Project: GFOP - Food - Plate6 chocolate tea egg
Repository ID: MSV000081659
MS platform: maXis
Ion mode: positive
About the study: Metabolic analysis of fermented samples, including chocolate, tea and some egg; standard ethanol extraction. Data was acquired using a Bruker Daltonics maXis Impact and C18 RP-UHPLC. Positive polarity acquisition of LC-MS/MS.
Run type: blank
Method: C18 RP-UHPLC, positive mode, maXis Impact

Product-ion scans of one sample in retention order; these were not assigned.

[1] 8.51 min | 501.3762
501.3763 <100%>,
499.3973 <18%>

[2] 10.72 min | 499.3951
499.3960 <100%>,
133.9759 <3%>

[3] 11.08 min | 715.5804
715.5840 <100%>,
439.3778 <5%>,
411.3487 <11%>

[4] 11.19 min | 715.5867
715.5826 <100%>,
712.4372 <5%>,
599.4955 <7%>,
551.4984 <6%>,
437.3635 <11%>,
411.3450 <22%>

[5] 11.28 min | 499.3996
499.3986 <100%>,
499.2925 <4%>

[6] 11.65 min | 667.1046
667.1065 <100%>,
651.7606 <9%>

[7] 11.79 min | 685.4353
685.4357 <100%>,
553.3361 <1%>

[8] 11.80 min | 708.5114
708.5141 <7%>,
665.4492 <8%>,
664.4606 <36%>,
663.4529 <81%>,
663.3407 <4%>,
609.3937 <10%>,
608.3927 <47%>,
607.3920 <100%>,
552.3270 <21%>,
551.3298 <86%>,
496.2734 <19%>,
495.2672 <49%>,
439.2104 <7%>

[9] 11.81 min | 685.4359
685.4360 <100%>

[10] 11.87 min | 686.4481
686.4487 <100%>,
683.4377 <5%>,
671.1221 <4%>,
475.2801 <4%>

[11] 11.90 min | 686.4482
686.4481 <100%>,
671.1229 <5%>,
670.7802 <8%>

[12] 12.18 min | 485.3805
485.3804 <100%>

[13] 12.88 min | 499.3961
499.3966 <100%>,
158.9651 <3%>

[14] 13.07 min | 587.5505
587.5492 <100%>,
585.4683 <2%>,
158.9637 <2%>
